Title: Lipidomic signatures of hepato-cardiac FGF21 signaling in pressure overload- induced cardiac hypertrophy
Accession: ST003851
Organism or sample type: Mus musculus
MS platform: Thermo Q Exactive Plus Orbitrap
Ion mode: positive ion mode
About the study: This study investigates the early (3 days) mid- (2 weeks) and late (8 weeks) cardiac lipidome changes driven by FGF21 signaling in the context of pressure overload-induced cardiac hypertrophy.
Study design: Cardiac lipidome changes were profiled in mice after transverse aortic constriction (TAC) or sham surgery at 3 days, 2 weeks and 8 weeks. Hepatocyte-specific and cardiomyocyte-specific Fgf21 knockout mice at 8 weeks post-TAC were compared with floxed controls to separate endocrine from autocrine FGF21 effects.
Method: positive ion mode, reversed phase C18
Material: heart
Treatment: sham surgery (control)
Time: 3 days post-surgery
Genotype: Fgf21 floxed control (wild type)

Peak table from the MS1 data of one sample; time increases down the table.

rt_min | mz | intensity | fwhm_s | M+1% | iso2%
10.66 | 793.619 | 1.2e5 | 18 | - | -
10.66 | 872.614 | 1.1e5 | 16 | 50 | -
10.68 | 741.555 | 3.1e5 | 9 | 37 | 25
10.68 | 768.635 | 1.9e5 | 15 | - | -
10.68 | 371.280 | 1.3e5 | 10 | - | -
10.68 | 473.264 | 9.2e4 | 45 | - | -
10.68 | 706.538 | 8.5e4 | 12 | - | -
10.69 | 850.631 | 1.6e6 | 20 | 51 | 15
10.69 | 676.528 | 4.9e5 | 12 | 38 | -
10.69 | 665.513 | 2.6e5 | 8 | 51 | -
10.69 | 195.123 | 1.6e5 | 20 | - | -
10.71 | 660.557 | 1.0e6 | 8 | 47 | 8
10.71 | 681.486 | 1.5e5 | 10 | - | -
10.71 | 702.605 | 1.1e5 | 8 | - | -
10.71 | 804.552 | 7.6e4 | 11 | - | -
10.73 | 688.589 | 2.1e5 | 8 | 58 | -
10.73 | 211.193 | 8.2e4 | 33 | - | -
10.73 | 606.671 | 7.4e4 | 9 | - | -
10.75 | 225.209 | 9.6e4 | 39 | - | -
10.75 | 402.248 | 7.0e4 | 86 | - | -
10.78 | 754.575 | 6.2e5 | 12 | 45 | 13
10.78 | 822.539 | 1.8e5 | 9 | 47 | -
10.80 | 800.557 | 1.2e6 | 11 | 50 | 6
10.80 | 865.679 | 1.5e5 | 13 | 62 | -
10.80 | 879.695 | 8.9e4 | 10 | 59 | -
10.80 | 764.560 | 8.8e4 | 16 | - | -
10.82 | 578.551 | 3.3e5 | 9 | 37 | -
10.82 | 560.540 | 1.6e5 | 11 | 49 | -
10.82 | 828.590 | 1.3e5 | 12 | 62 | -
10.82 | 637.556 | 7.8e4 | 11 | - | -
10.82 | 725.583 | 7.7e4 | 14 | - | -
10.82 | 422.274 | 7.5e4 | 79 | - | -
10.83 | 689.512 | 1.4e6 | 14 | 44 | 11
10.83 | 705.486 | 4.6e5 | 14 | 49 | 20
10.83 | 754.634 | 1.3e5 | 12 | 50 | -
10.83 | 740.620 | 1.3e5 | 13 | 49 | -
10.83 | 781.619 | 7.6e4 | 12 | - | -
10.85 | 726.603 | 8.1e5 | 12 | 46 | 12
10.85 | 711.567 | 4.2e5 | 13 | 47 | -
10.85 | 768.651 | 2.5e5 | 13 | 52 | -
10.87 | 712.588 | 1.9e6 | 13 | 48 | 12
10.87 | 339.289 | 3.1e5 | 14 | 22 | -
10.87 | 804.591 | 2.9e5 | 13 | 60 | -
10.89 | 667.530 | 1.7e5 | 13 | 50 | -
10.91 | 747.638 | 1.3e5 | 11 | 49 | -
10.92 | 895.690 | 2.3e5 | 13 | - | -
10.94 | 881.674 | 3.8e5 | 11 | 58 | 19
10.94 | 942.658 | 1.0e5 | 10 | - | -
10.96 | 808.579 | 2.3e5 | 19 | - | -
10.96 | 838.533 | 2.2e5 | 14 | 50 | -
10.96 | 832.526 | 1.7e5 | 12 | 54 | -
10.96 | 654.554 | 1.5e5 | 15 | - | -
10.96 | 1496.103 | 1.3e5 | 9 | 73 | -
10.96 | 852.619 | 1.1e5 | 10 | 53 | -
10.96 | 851.486 | 7.8e4 | 9 | - | -
10.96 | 408.259 | 7.1e4 | 50 | - | -
10.97 | 724.525 | 2.7e5 | 14 | 40 | -
10.97 | 732.554 | 2.0e5 | 21 | 46 | -
10.97 | 830.665 | 1.5e5 | 10 | 62 | -
10.97 | 416.264 | 7.1e4 | 44 | - | -
10.98 | 858.696 | 9.9e4 | 9 | 71 | -
11.00 | 738.586 | 1.2e5 | 10 | 59 | -
11.00 | 857.675 | 1.2e5 | 11 | - | -
11.00 | 430.316 | 7.2e4 | 59 | - | -
11.02 | 820.586 | 4.3e5 | 25 | 48 | 30
11.02 | 858.669 | 1.1e5 | 17 | 54 | -
11.02 | 781.594 | 7.2e4 | 6 | - | -
11.03 | 748.565 | 1.3e5 | 16 | 51 | -
11.05 | 823.640 | 1.2e6 | 18 | 26 | -
11.06 | 306.191 | 8.7e4 | 53 | - | -
11.06 | 844.618 | 7.0e4 | 20 | - | -
11.08 | 652.551 | 7.0e5 | 9 | 47 | -
11.08 | 839.662 | 2.5e5 | 5 | 82 | 24
11.08 | 1454.093 | 7.7e4 | 8 | 97 | -
11.08 | 434.311 | 7.0e4 | 63 | - | -
11.10 | 848.650 | 1.1e5 | 25 | 55 | -
11.12 | 853.678 | 2.9e5 | 11 | 53 | -
11.12 | 796.524 | 2.1e5 | 11 | 42 | -
11.12 | 611.539 | 2.1e5 | 12 | 44 | -
11.12 | 502.292 | 2.0e5 | 11 | 34 | -
11.12 | 484.282 | 1.6e5 | 10 | - | -
11.12 | 736.590 | 1.4e5 | 8 | 43 | -
11.12 | 790.514 | 1.2e5 | 8 | - | -
11.12 | 767.613 | 7.1e4 | 14 | - | -
11.14 | 860.614 | 4.6e5 | 14 | 55 | -
11.14 | 896.662 | 7.3e4 | 13 | - | -
11.16 | 835.588 | 1.8e5 | 22 | - | -
11.16 | 876.587 | 9.2e4 | 7 | - | -
11.18 | 896.685 | 6.9e5 | 14 | 50 | 17
11.22 | 888.646 | 1.1e6 | 14 | 54 | 17
11.22 | 804.626 | 2.1e5 | 24 | - | -
11.22 | 784.628 | 8.9e4 | 14 | - | -
11.24 | 920.684 | 4.4e5 | 16 | 58 | 21
11.24 | 153.138 | 2.2e5 | 352 | - | -
11.24 | 885.616 | 1.4e5 | 25 | - | -
11.24 | 637.556 | 1.3e5 | 11 | 39 | -
11.24 | 652.624 | 1.1e5 | 12 | - | -
11.24 | 906.667 | 8.5e4 | 12 | - | -
11.26 | 712.235 | 1.5e5 | 9 | 62 | 41
11.26 | 227.175 | 7.2e4 | 165 | - | -
